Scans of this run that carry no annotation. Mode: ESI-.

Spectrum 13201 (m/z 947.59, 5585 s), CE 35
++++, above 50% of base peak: 462.43 | +, below 4%: 401.32; 875.36; 886.55; 889.63

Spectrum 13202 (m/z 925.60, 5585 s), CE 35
++++, above 50% of base peak: 868.54 | +++, 15-50%: 269.35; 344.37; 467.47; 557.42; 581.25; 601.44; 867.45; 877.68 | ++, 4-15%: 810.72

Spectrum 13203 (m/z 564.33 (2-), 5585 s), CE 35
++++, above 50% of base peak: 504.48 | +, below 4%: 462.44; 463.33; 517.05; 518.01; 520.37; 527.48; 528.21; 546.40; 941.74

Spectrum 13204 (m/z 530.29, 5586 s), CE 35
++++, above 50% of base peak: 462.39 | ++, 4-15%: 305.42 | +, below 4%: 494.35; 511.61

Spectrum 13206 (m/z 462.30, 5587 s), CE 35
++++, above 50% of base peak: 195.98; 401.37 | +++, 15-50%: 265.29 | ++, 4-15%: 140.01 | +, below 4%: 152.87

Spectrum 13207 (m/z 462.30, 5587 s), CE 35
++++, above 50% of base peak: 195.99; 401.31 | +++, 15-50%: 265.26; 402.36 | ++, 4-15%: 140.04; 197.09; 266.40 | +, below 4%: 152.99; 419.41

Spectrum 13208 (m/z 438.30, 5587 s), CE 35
++++, above 50% of base peak: 377.32 | +, below 4%: 140.03; 196.08; 376.20; 378.34; 395.38

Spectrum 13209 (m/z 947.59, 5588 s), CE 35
++++, above 50% of base peak: 462.36 | +, below 4%: 401.32; 849.61; 886.39

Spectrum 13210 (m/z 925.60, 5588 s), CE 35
++++, above 50% of base peak: 868.53 | ++, 4-15%: 342.87; 344.37; 441.33; 462.43; 464.72; 689.81; 853.14; 863.38; 909.70

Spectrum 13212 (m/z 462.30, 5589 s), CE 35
++++, above 50% of base peak: 195.99; 401.30 | +++, 15-50%: 265.24; 402.41 | ++, 4-15%: 140.01; 197.11; 266.34 | +, below 4%: 152.95; 419.45

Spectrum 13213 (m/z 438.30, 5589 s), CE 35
++++, above 50% of base peak: 377.32 | ++, 4-15%: 378.44 | +, below 4%: 140.00; 196.08; 395.44

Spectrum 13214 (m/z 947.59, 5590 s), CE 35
++++, above 50% of base peak: 462.45 | +, below 4%: 401.35; 886.26

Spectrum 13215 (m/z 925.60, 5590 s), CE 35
++++, above 50% of base peak: 868.43 | ++, 4-15%: 462.62; 465.46; 547.45; 713.84; 776.36; 795.51; 832.28; 845.47; 847.40

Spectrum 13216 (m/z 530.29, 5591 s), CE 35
++++, above 50% of base peak: 462.39 | ++, 4-15%: 305.44

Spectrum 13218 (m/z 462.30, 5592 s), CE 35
++++, above 50% of base peak: 195.99; 401.36 | +++, 15-50%: 265.29; 402.35 | ++, 4-15%: 140.02; 197.00; 266.37 | +, below 4%: 152.91; 419.36

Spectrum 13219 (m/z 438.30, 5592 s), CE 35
++++, above 50% of base peak: 377.33 | ++, 4-15%: 378.34 | +, below 4%: 140.01; 196.03; 395.44

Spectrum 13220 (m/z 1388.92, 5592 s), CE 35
++++, above 50% of base peak: 925.72; 1368.26 | +++, 15-50%: 1028.45

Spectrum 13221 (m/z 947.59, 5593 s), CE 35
++++, above 50% of base peak: 462.43 | +++, 15-50%: 463.46 | +, below 4%: 886.44; 912.75

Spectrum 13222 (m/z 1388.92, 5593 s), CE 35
++++, above 50% of base peak: 1372.44

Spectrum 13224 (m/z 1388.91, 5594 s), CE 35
++++, above 50% of base peak: 1352.12; 1368.99

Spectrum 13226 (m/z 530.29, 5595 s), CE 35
++++, above 50% of base peak: 462.37 | ++, 4-15%: 305.29

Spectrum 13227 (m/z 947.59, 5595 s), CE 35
++++, above 50% of base peak: 462.36; 463.48 | ++, 4-15%: 887.07 | +, below 4%: 402.47; 564.67; 649.88; 706.64; 722.97; 887.73; 933.14

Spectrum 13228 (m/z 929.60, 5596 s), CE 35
++++, above 50% of base peak: 849.52; 870.53 | +++, 15-50%: 466.34; 899.67; 911.34 | ++, 4-15%: 688.04; 690.39; 744.80; 799.47; 876.12

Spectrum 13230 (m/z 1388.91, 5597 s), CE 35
++++, above 50% of base peak: 1314.46

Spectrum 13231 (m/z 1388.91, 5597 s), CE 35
++++, above 50% of base peak: 1369.73

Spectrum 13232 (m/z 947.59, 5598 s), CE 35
++++, above 50% of base peak: 462.39 | +++, 15-50%: 463.36 | +, below 4%: 401.45; 402.39; 576.50; 886.39; 887.50; 890.22

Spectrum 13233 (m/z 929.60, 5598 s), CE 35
++++, above 50% of base peak: 849.56 | ++, 4-15%: 375.36; 462.33; 598.51; 831.46; 858.42; 861.94; 866.40; 870.76 | +, below 4%: 897.22

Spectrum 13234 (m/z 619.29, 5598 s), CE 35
++++, above 50% of base peak: 303.34; 315.21; 439.35 | +++, 15-50%: 241.00 | ++, 4-15%: 223.00; 400.20; 417.24; 431.29; 517.11; 601.44

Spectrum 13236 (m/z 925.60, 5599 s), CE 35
++++, above 50% of base peak: 462.40 | ++, 4-15%: 744.59; 865.40 | +, below 4%: 330.33; 401.38; 439.59; 463.37; 465.13; 627.27; 745.80

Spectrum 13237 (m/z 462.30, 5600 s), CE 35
++++, above 50% of base peak: 196.03; 402.38 | +++, 15-50%: 197.04; 266.30; 401.54; 403.38 | ++, 4-15%: 140.00; 198.14; 265.32; 420.37

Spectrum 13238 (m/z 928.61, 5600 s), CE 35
++++, above 50% of base peak: 869.68 | +++, 15-50%: 464.42; 493.30; 504.17; 745.83; 787.08; 841.27 | ++, 4-15%: 475.65; 775.50; 868.87

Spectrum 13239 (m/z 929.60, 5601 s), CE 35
++++, above 50% of base peak: 849.64 | +++, 15-50%: 686.22; 752.22; 831.65; 870.49 | ++, 4-15%: 443.32; 466.56; 595.36; 698.80; 893.48

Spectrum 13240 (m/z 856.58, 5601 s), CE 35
++++, above 50% of base peak: 796.51 | ++, 4-15%: 306.14; 557.57; 674.20; 797.78; 810.63; 813.94; 820.46; 838.08 | +, below 4%: 821.20

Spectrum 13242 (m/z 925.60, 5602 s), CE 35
++++, above 50% of base peak: 462.46 | ++, 4-15%: 343.39; 465.29; 613.29; 865.57 | +, below 4%: 330.58; 463.26; 464.50; 762.46; 866.49

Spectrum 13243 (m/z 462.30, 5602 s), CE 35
++++, above 50% of base peak: 196.04; 402.38 | +++, 15-50%: 197.03; 266.30; 401.51; 403.43 | ++, 4-15%: 140.01; 198.06; 265.32; 420.30

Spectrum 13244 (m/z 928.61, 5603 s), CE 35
++++, above 50% of base peak: 869.61 | +++, 15-50%: 493.47; 885.75 | ++, 4-15%: 526.38; 553.39; 788.86; 849.43; 870.32 | +, below 4%: 462.56

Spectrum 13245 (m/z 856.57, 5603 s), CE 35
++++, above 50% of base peak: 796.52 | ++, 4-15%: 525.17; 733.61; 769.39 | +, below 4%: 262.51; 462.52; 809.98; 810.69; 813.20; 820.53

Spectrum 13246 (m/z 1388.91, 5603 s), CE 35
++++, above 50% of base peak: 809.49; 1266.26 | +++, 15-50%: 927.93; 1229.66

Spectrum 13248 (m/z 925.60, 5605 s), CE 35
++++, above 50% of base peak: 462.39 | ++, 4-15%: 283.33; 329.35; 343.18; 464.11; 465.30; 599.28; 744.43; 866.18 | +, below 4%: 629.44

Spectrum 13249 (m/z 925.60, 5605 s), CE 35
++++, above 50% of base peak: 462.32; 881.70 | +++, 15-50%: 463.20; 796.62; 867.92

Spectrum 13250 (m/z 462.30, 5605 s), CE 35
++++, above 50% of base peak: 196.01; 402.32 | +++, 15-50%: 197.00; 266.26; 403.30 | ++, 4-15%: 139.93; 198.00; 265.31; 401.31 | +, below 4%: 420.33

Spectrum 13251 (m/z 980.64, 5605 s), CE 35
++++, above 50% of base peak: 640.37; 900.74; 919.50 | +++, 15-50%: 312.91; 462.79; 596.08; 597.26; 825.74; 936.86; 962.26

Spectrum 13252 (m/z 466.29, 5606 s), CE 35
++++, above 50% of base peak: 269.25 | ++, 4-15%: 196.10; 404.35; 449.37 | +, below 4%: 197.13; 198.08; 214.15; 403.44

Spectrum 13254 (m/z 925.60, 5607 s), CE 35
++++, above 50% of base peak: 867.56 | ++, 4-15%: 442.04; 462.42; 600.37; 623.36; 907.70; 908.60 | +, below 4%: 434.19; 763.46; 775.83

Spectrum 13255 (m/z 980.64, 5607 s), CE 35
++++, above 50% of base peak: 919.68 | +++, 15-50%: 431.52; 596.01; 683.79; 756.81; 804.87 | ++, 4-15%: 463.42; 569.30; 614.68; 621.28

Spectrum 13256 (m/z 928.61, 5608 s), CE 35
++++, above 50% of base peak: 869.65 | +++, 15-50%: 463.48; 464.60; 493.54; 746.08; 777.54; 816.74; 842.71; 892.45 | ++, 4-15%: 475.20

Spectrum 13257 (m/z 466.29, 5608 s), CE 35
++++, above 50% of base peak: 269.35 | ++, 4-15%: 449.29 | +, below 4%: 196.12; 198.13; 404.43

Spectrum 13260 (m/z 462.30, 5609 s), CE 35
++++, above 50% of base peak: 195.97; 401.31 | +++, 15-50%: 265.26 | ++, 4-15%: 140.05; 419.35 | +, below 4%: 153.03

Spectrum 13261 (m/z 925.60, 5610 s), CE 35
++++, above 50% of base peak: 867.50 | +++, 15-50%: 462.47; 743.55 | ++, 4-15%: 291.35; 297.24; 329.26; 330.48; 463.49; 581.42 | +, below 4%: 641.41

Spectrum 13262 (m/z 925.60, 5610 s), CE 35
++++, above 50% of base peak: 868.60 | +++, 15-50%: 463.50; 532.73; 847.64; 867.80; 891.59 | ++, 4-15%: 376.44; 631.41; 885.71; 896.84

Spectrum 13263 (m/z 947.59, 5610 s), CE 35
++++, above 50% of base peak: 462.47 | ++, 4-15%: 886.49 | +, below 4%: 401.19

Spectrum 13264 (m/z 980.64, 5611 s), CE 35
++++, above 50% of base peak: 919.60 | +++, 15-50%: 354.22; 607.46; 797.75; 850.30; 921.56 | ++, 4-15%: 597.47; 598.22; 655.47; 942.86

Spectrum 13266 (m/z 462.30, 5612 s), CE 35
++++, above 50% of base peak: 195.97; 401.29 | +++, 15-50%: 265.33 | ++, 4-15%: 139.94 | +, below 4%: 152.84; 419.25

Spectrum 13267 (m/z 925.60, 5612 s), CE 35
++++, above 50% of base peak: 868.69 | +++, 15-50%: 406.27; 587.26; 590.95; 745.51; 788.47; 853.94; 867.86; 873.31 | ++, 4-15%: 909.44

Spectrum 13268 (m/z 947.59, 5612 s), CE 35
++++, above 50% of base peak: 462.36 | +, below 4%: 401.40; 886.49

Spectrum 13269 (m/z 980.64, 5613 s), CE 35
++++, above 50% of base peak: 462.42 | +++, 15-50%: 598.23 | ++, 4-15%: 499.91; 521.40; 920.36; 937.54; 950.25 | +, below 4%: 595.13; 877.35; 921.93

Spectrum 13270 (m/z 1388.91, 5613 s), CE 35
++++, above 50% of base peak: 905.63; 926.72 | +++, 15-50%: 1052.92

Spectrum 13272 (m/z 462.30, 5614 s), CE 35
++++, above 50% of base peak: 195.99; 401.33 | +++, 15-50%: 265.28 | ++, 4-15%: 140.03 | +, below 4%: 153.05; 419.31

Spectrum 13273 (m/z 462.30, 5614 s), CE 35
++++, above 50% of base peak: 196.02; 401.33 | +++, 15-50%: 265.30; 402.33 | ++, 4-15%: 140.04; 197.08; 266.29 | +, below 4%: 153.03; 419.48; 420.50

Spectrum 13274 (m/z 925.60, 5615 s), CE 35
++++, above 50% of base peak: 868.51 | +++, 15-50%: 462.39; 867.47; 891.58 | ++, 4-15%: 464.71; 466.48; 601.13; 717.77; 848.03; 851.43

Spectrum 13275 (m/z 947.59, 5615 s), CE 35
++++, above 50% of base peak: 462.40 | ++, 4-15%: 886.43 | +, below 4%: 401.28

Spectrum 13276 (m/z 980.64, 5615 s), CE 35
++++, above 50% of base peak: 462.37 | +++, 15-50%: 597.84; 598.53; 920.62 | ++, 4-15%: 401.58; 596.39; 733.75; 893.37; 919.55; 921.54

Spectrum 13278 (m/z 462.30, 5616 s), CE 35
++++, above 50% of base peak: 196.00; 401.33 | +++, 15-50%: 265.30; 402.33 | ++, 4-15%: 139.93; 197.03; 266.28 | +, below 4%: 152.92; 419.40

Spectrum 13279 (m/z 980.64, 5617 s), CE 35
++++, above 50% of base peak: 462.42 | +++, 15-50%: 920.40 | ++, 4-15%: 598.35; 792.92; 962.46 | +, below 4%: 443.35; 657.54; 715.27; 904.88; 918.40

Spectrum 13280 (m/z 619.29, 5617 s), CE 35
++++, above 50% of base peak: 303.30 | +++, 15-50%: 241.09; 315.14; 439.24 | ++, 4-15%: 259.31; 447.45 | +, below 4%: 223.05; 333.12; 337.23; 582.45

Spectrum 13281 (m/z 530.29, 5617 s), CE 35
++++, above 50% of base peak: 462.36 | +, below 4%: 305.34; 333.42

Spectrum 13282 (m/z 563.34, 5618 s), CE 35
++++, above 50% of base peak: 281.25; 517.20 | +++, 15-50%: 519.34 | ++, 4-15%: 462.57; 518.23 | +, below 4%: 509.73; 527.43; 528.34; 535.32; 545.02

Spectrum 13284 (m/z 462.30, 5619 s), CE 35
++++, above 50% of base peak: 196.01; 401.39 | +++, 15-50%: 265.26; 402.42 | ++, 4-15%: 139.93; 197.06; 266.37 | +, below 4%: 153.00; 419.45; 420.42

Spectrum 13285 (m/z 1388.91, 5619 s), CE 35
++++, above 50% of base peak: 924.24; 925.27

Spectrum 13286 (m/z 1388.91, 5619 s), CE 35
++++, above 50% of base peak: 1265.26

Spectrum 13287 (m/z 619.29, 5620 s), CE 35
++++, above 50% of base peak: 303.38; 439.30 | +++, 15-50%: 241.02; 315.10 | ++, 4-15%: 259.33; 333.18 | +, below 4%: 205.19; 223.04; 558.34; 567.32

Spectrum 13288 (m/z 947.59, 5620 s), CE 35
++++, above 50% of base peak: 462.43; 463.45 | +, below 4%: 401.28; 562.26

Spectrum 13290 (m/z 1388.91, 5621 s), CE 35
++++, above 50% of base peak: 1369.47 | +++, 15-50%: 1337.36

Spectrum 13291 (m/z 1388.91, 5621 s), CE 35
++++, above 50% of base peak: 1328.15; 1358.31 | ++, 4-15%: 1273.85; 1371.85

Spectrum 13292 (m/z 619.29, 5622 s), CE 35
++++, above 50% of base peak: 303.28; 315.17 | +++, 15-50%: 241.13; 439.26 | ++, 4-15%: 259.22; 333.26; 583.04 | +, below 4%: 223.11; 457.35; 523.75

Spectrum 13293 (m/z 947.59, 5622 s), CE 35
++++, above 50% of base peak: 462.39; 463.48 | +, below 4%: 401.31; 886.71; 887.65; 930.77

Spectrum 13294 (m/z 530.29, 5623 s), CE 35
++++, above 50% of base peak: 462.39 | +, below 4%: 305.35; 333.51; 493.71; 494.32

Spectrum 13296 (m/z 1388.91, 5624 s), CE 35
++++, above 50% of base peak: 925.72 | +++, 15-50%: 863.67; 1311.36

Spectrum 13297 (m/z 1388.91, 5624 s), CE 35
++++, above 50% of base peak: 926.58

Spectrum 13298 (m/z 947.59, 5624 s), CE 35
++++, above 50% of base peak: 462.40 | +++, 15-50%: 463.45 | +, below 4%: 401.46; 402.41; 887.43

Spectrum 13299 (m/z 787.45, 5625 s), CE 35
++++, above 50% of base peak: 456.27 | +++, 15-50%: 455.57; 457.29 | ++, 4-15%: 279.25; 454.31; 748.48; 749.59; 750.63; 751.65 | +, below 4%: 295.25

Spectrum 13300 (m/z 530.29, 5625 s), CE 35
++++, above 50% of base peak: 462.36 | ++, 4-15%: 333.47; 494.29 | +, below 4%: 305.25; 434.23; 479.23; 495.25; 512.05

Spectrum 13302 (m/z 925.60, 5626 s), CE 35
++++, above 50% of base peak: 462.36 | ++, 4-15%: 329.28; 343.14; 610.39; 628.55; 763.62; 863.77 | +, below 4%: 465.59; 744.71; 888.73

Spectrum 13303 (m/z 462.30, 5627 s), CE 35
++++, above 50% of base peak: 195.99; 402.34; 403.39 | +++, 15-50%: 197.06; 198.00; 265.45; 266.35 | ++, 4-15%: 267.24; 401.38; 420.46

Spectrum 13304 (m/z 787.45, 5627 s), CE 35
++++, above 50% of base peak: 456.27 | +++, 15-50%: 455.40; 457.35 | ++, 4-15%: 454.24; 748.67; 749.69; 750.67 | +, below 4%: 279.34; 441.42; 751.60

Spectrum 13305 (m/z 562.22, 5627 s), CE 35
++++, above 50% of base peak: 518.29 | +++, 15-50%: 516.31 | ++, 4-15%: 534.27 | +, below 4%: 515.40; 526.15

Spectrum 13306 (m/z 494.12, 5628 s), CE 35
++++, above 50% of base peak: 456.23; 458.27 | +++, 15-50%: 455.37; 457.34 | ++, 4-15%: 479.43 | +, below 4%: 202.67; 255.17; 268.23; 308.08; 475.69

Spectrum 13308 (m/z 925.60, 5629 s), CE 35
++++, above 50% of base peak: 462.38 | ++, 4-15%: 464.96; 524.45; 645.61; 865.68; 907.76 | +, below 4%: 599.40; 667.63; 744.57; 866.32

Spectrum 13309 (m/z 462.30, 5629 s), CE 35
++++, above 50% of base peak: 196.00; 402.32 | +++, 15-50%: 197.01; 266.33; 401.42; 403.30 | ++, 4-15%: 140.03; 198.10; 265.38; 420.47

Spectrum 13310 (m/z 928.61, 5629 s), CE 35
++++, above 50% of base peak: 465.08; 849.65; 869.34 | +++, 15-50%: 463.68; 493.49; 629.66; 722.41; 788.46; 857.66; 866.59

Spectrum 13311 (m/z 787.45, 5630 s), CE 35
++++, above 50% of base peak: 456.25 | +++, 15-50%: 457.26 | ++, 4-15%: 279.13; 311.09; 327.27; 454.33; 455.07; 749.53; 750.86 | +, below 4%: 442.27

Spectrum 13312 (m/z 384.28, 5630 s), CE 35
++++, above 50% of base peak: 255.30; 366.30 | +++, 15-50%: 128.02; 340.39 | +, below 4%: 146.05; 283.60; 294.48; 367.24; 376.91

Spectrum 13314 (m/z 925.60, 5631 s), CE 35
++++, above 50% of base peak: 462.34 | ++, 4-15%: 401.22; 626.37; 627.43; 744.71; 773.51; 863.88; 865.40; 908.54 | +, below 4%: 466.40

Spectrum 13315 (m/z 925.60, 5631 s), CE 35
++++, above 50% of base peak: 867.48 | +++, 15-50%: 462.43; 865.42 | ++, 4-15%: 329.37; 343.28; 463.52; 480.39; 660.32; 888.54; 890.88

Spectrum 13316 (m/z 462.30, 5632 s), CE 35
++++, above 50% of base peak: 196.00; 402.34 | +++, 15-50%: 197.01; 266.31; 403.40 | ++, 4-15%: 139.92; 198.02; 265.28; 401.36 | +, below 4%: 375.28

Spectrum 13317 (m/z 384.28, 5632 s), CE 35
++++, above 50% of base peak: 255.36; 366.35 | +++, 15-50%: 127.92; 340.42 | +, below 4%: 265.15; 322.29

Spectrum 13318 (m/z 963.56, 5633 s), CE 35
++++, above 50% of base peak: 462.45 | ++, 4-15%: 883.63 | +, below 4%: 401.46; 477.79; 580.09; 865.53; 925.93

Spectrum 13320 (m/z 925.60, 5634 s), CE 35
++++, above 50% of base peak: 867.48 | +++, 15-50%: 462.53 | ++, 4-15%: 433.46; 466.54; 641.63; 671.81; 781.70; 787.52; 890.67 | +, below 4%: 463.74

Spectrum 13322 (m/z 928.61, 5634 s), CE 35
++++, above 50% of base peak: 869.31 | +++, 15-50%: 346.43; 745.50; 910.41 | ++, 4-15%: 345.35; 465.54; 582.04; 618.26; 777.36; 892.45

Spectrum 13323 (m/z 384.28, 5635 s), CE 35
++++, above 50% of base peak: 255.26; 366.27 | +++, 15-50%: 127.97; 340.43 | +, below 4%: 339.68; 341.41; 369.07

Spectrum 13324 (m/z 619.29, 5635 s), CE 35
++++, above 50% of base peak: 303.26; 315.10 | +++, 15-50%: 241.08; 259.30; 304.38; 439.25; 440.40 | ++, 4-15%: 223.05; 316.07 | +, below 4%: 601.87

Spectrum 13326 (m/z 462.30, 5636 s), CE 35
++++, above 50% of base peak: 195.97; 401.30 | +++, 15-50%: 265.27 | ++, 4-15%: 139.96; 153.04; 419.38 | +, below 4%: 402.52; 445.39

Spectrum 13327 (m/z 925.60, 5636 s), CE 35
++++, above 50% of base peak: 867.47 | ++, 4-15%: 344.23; 434.41; 572.23; 743.51; 767.33; 908.58 | +, below 4%: 462.46; 463.29; 763.77

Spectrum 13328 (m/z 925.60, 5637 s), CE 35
++++, above 50% of base peak: 868.47 | +++, 15-50%: 463.03; 665.46; 809.90; 847.56; 867.66 | ++, 4-15%: 306.27; 464.52; 727.48; 873.87

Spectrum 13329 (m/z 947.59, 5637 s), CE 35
++++, above 50% of base peak: 462.39 | ++, 4-15%: 886.54 | +, below 4%: 401.22

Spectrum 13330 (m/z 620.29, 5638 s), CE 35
++++, above 50% of base peak: 303.29; 315.07; 439.27 | +++, 15-50%: 241.01; 304.37 | ++, 4-15%: 259.36; 440.38 | +, below 4%: 222.96; 260.25; 333.13

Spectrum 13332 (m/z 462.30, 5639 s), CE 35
++++, above 50% of base peak: 195.98; 401.30 | +++, 15-50%: 265.26 | ++, 4-15%: 140.04; 419.33

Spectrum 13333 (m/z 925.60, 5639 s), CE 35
++++, above 50% of base peak: 868.52 | +++, 15-50%: 462.59; 856.55 | ++, 4-15%: 401.22; 463.69; 585.85; 744.75; 807.99; 829.48; 891.29

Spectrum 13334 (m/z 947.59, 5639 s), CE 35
++++, above 50% of base peak: 462.44 | +, below 4%: 401.43; 886.42

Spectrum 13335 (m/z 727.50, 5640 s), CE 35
++++, above 50% of base peak: 295.31; 681.35 | +++, 15-50%: 279.05; 311.22; 369.20; 403.10; 445.58; 589.53 | ++, 4-15%: 447.36; 462.30

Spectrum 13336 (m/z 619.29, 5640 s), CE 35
++++, above 50% of base peak: 303.27; 315.07; 439.26 | +++, 15-50%: 241.04; 304.23 | ++, 4-15%: 222.96; 259.31; 316.10; 440.29 | +, below 4%: 601.55

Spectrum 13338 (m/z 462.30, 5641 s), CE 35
++++, above 50% of base peak: 195.98; 401.38 | +++, 15-50%: 265.34 | ++, 4-15%: 139.95; 419.39 | +, below 4%: 152.95

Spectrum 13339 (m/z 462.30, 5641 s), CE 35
++++, above 50% of base peak: 195.97; 401.35 | +++, 15-50%: 265.31; 402.40 | ++, 4-15%: 139.95; 197.07; 266.33 | +, below 4%: 152.87; 419.30; 420.29

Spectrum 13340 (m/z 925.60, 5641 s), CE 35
++++, above 50% of base peak: 868.68 | +++, 15-50%: 464.65; 643.55; 775.93; 847.54; 867.83; 891.60 | ++, 4-15%: 410.34; 463.51; 621.45

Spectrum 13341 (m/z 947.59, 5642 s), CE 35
++++, above 50% of base peak: 462.37 | ++, 4-15%: 886.59 | +, below 4%: 401.31

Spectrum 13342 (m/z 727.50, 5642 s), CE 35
++++, above 50% of base peak: 295.30; 681.16 | +++, 15-50%: 277.47; 311.14; 447.27; 462.47; 589.67 | ++, 4-15%: 329.49; 403.27; 690.62

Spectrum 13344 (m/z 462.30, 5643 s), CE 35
++++, above 50% of base peak: 195.97; 401.31 | +++, 15-50%: 265.25; 402.32 | ++, 4-15%: 139.97; 197.07; 266.35 | +, below 4%: 152.96; 419.37; 420.44

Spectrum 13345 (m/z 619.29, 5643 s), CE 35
++++, above 50% of base peak: 303.34 | +++, 15-50%: 241.08; 315.15; 439.23 | ++, 4-15%: 259.34 | +, below 4%: 205.25; 223.09; 333.05; 459.24; 583.56

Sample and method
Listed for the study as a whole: food metagenome, blank sample
MS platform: LTQ-FT (Thermo Fisher Scientific)
Run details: organism: food metagenome; food: Pork hum
Study: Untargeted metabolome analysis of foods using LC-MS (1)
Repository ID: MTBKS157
